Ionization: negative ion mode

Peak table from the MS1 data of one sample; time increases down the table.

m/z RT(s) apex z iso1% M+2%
105.937 3 4.1e0 - - -
190.928 4 1.8e1 - - -
134.985 6 1.2e1 - - -
352.857 6 1.1e1 - - -
128.930 6 6.1e0 - - -
656.698 6 2.0e0 - - -
162.983 6 1.4e1 - - -
134.991 6 1.1e1 - - -
160.897 6 7.1e0 - - -
130.892 6 3.0e0 - - -
180.898 7 4.1e0 - - -
101.943 8 3.0e0 - - -
146.936 8 1.7e1 - - -
263.868 8 9.1e0 - - -
206.977 9 2.2e1 - - -
178.979 9 7.5e0 - - -
103.923 10 1.1e1 - - -
118.991 10 6.1e0 - - -
115.919 10 5.8e0 - - -
150.914 10 4.1e0 - - -
147.886 10 3.0e0 - - -
117.931 10 5.1e0 - - -
162.982 11 1.5e1 - - -
218.872 11 9.1e0 - - -
128.930 11 5.1e0 - - -
104.929 11 3.0e0 - - -
116.932 12 1.7e1 - - -
134.869 12 6.1e0 - - -
159.898 12 6.1e0 - - -
151.922 12 5.1e0 - - -
178.980 13 1.1e1 - - -
174.873 13 9.1e0 - - -
420.776 13 3.0e0 - - -
658.661 13 2.0e0 - - -
379.787 13 6.1e0 - - -
162.891 15 1.1e1 - - -
145.933 15 8.1e0 - - -
118.996 15 9.1e0 - - -
115.926 16 5.1e0 - - -
440.834 16 3.0e0 - - -
262.856 17 7.1e0 - - -
156.898 17 6.1e0 - - -
146.940 18 2.5e1 - - -
180.903 18 6.1e0 - - -
160.892 18 1.0e1 - - -
132.907 18 3.0e0 - - -
467.765 18 2.0e0 - - -
102.949 20 2.7e1 - - -
158.892 20 5.1e0 - - -
659.636 20 2.0e0 - - -
164.892 20 5.1e0 - - -
183.016 21 2.1e1 - - -
105.937 21 6.1e0 - - -
145.931 21 7.0e0 - - -
182.961 21 3.0e0 - - -
178.980 22 1.0e1 - - -
162.888 22 8.1e0 - - -
206.975 23 2.2e1 - - -
116.933 23 1.7e1 - - -
217.864 23 1.1e1 - - -
469.776 23 7.1e0 - - -
190.926 24 1.7e1 - - -
103.922 24 1.3e1 - - -
145.927 24 8.1e0 - - -
262.861 25 8.6e0 - - -
134.989 25 8.1e0 - - -
263.864 26 8.6e0 - - -
161.889 26 6.1e0 - - -
134.873 26 6.1e0 - - -
101.942 26 4.1e0 - - -
100.932 27 6.1e0 - - -
500.781 27 3.0e0 - - -
197.893 27 2.0e0 - - -
501.756 27 2.0e0 - - -
171.891 27 2.0e0 - - -
195.910 28 4.1e0 - - -
180.961 28 2.0e0 - - -
116.928 29 1.6e1 - - -
174.882 29 7.1e0 - - -
401.788 30 2.0e0 - - -
206.970 30 2.3e1 - - -
173.869 30 1.4e1 - - -
105.941 30 3.0e0 - - -
134.987 31 1.0e1 - - -
336.851 33 4.0e0 - - -
102.949 33 2.2e1 - - -
263.868 33 7.1e0 - - -
334.801 35 2.0e0 - - -
183.014 36 1.8e1 - - -
190.928 36 1.6e1 - - -
104.928 37 5.1e0 - - -
352.869 37 6.1e0 - - -
128.933 37 4.1e0 - - -
152.901 38 7.1e0 - - -
100.933 39 8.1e0 - - -
112.987 39 4.1e0 - - -
457.824 40 3.1e0 - - -
162.982 40 1.9e1 - - -
160.897 40 5.1e0 - - -
102.953 41 1.8e1 - - -
460.867 42 1.4e1 - - -
1006.769 43 3.8e1 - - -
842.867 43 3.4e1 - - -
991.795 43 3.7e1 - - -
988.789 43 3.5e1 - - -
890.797 43 3.4e1 - - -
102.987 43 3.3e1 - - -
420.900 43 2.5e1 - - -
903.745 43 1.2e1 - - -
764.817 44 3.4e1 - - -
442.897 44 3.1e1 - - -
586.885 44 2.1e1 - - -
657.838 44 1.6e1 - - -
901.772 44 1.3e1 - - -
604.012 52 3.0e1 - - -
131.086 52 1.6e1 - - -
124.984 53 2.8e1 - - -
260.029 53 1.2e1 - - -
149.914 54 1.8e1 - - -
360.721 55 3.7e1 - - -
207.052 57 4.1e1 - - -
1080.188 57 3.0e1 - - -
1102.197 57 4.2e1 - - -
458.019 57 3.9e1 - - -
672.995 57 3.3e1 - - -
117.022 57 3.0e1 - - -
195.903 57 2.5e1 - - -
957.097 58 4.1e1 - - -
798.031 58 3.1e1 - - -
1056.054 58 3.0e1 - - -
713.926 58 2.5e1 - - -
528.042 59 3.1e1 - - -
165.911 59 3.1e1 - - -
362.720 59 3.7e1 - - -
107.994 59 2.1e1 - - -
129.019 59 2.0e1 - - -
700.978 60 3.9e1 - - -
627.920 60 2.3e1 - - -
614.957 60 1.6e1 - - -
162.840 60 1.1e1 - - -
322.862 60 2.3e1 - - -
628.929 60 1.9e1 - - -
557.942 60 1.6e1 - - -
186.868 60 1.5e1 - - -
195.810 60 1.2e1 - - -
961.023 60 7.1e0 - - -
224.808 61 2.0e1 - - -
429.993 61 1.2e1 - - -
163.062 62 2.0e1 - - -
683.224 62 1.8e1 - - -
560.993 62 1.6e1 - - -
173.010 63 2.0e1 - - -
620.027 63 1.7e1 - - -
145.010 63 1.2e1 - - -
736.139 63 8.1e0 - - -
143.000 63 4.0e1 - - -
617.959 63 2.4e1 - - -
463.039 63 1.7e1 - - -
117.017 64 7.1e0 - - -
286.808 65 2.1e1 - - -
528.039 65 2.0e1 - - -
618.957 65 1.7e1 - - -
112.990 65 1.3e1 - - -
703.927 65 6.1e0 - - -
376.040 66 4.1e1 - - -
343.118 66 1.5e1 - - -
535.038 66 2.9e1 - - -
323.894 67 1.8e1 - - -
132.868 67 7.8e0 - - -
654.045 67 6.1e0 - - -
142.997 68 3.2e1 - - -
103.924 68 7.8e0 - - -
424.008 69 9.1e0 - - -
459.959 69 6.4e0 - - -
152.901 71 2.3e1 - - -
618.957 71 1.3e1 - - -
288.064 71 1.8e1 - - -
135.053 71 6.1e0 - - -
179.046 72 1.8e1 - - -
742.049 72 7.1e0 - - -
611.144 72 1.4e1 - - -
346.036 73 1.5e1 - - -
592.888 73 9.3e0 - - -
567.066 73 8.1e0 - - -
111.007 73 7.1e0 - - -
310.047 73 5.8e0 - - -
175.027 73 2.2e1 - - -
323.890 73 1.7e1 - - -
128.036 73 1.7e1 - - -
115.001 74 3.9e1 - - -
346.042 74 1.0e1 - - -
354.065 74 7.1e0 - - -
177.034 74 6.6e0 - - -
631.847 74 6.1e0 - - -
143.046 74 3.1e1 - - -
705.061 74 2.0e1 - - -
112.990 74 1.4e1 - - -
159.895 74 4.1e0 - - -
307.080 75 2.9e1 - - -
388.033 75 1.8e1 - - -
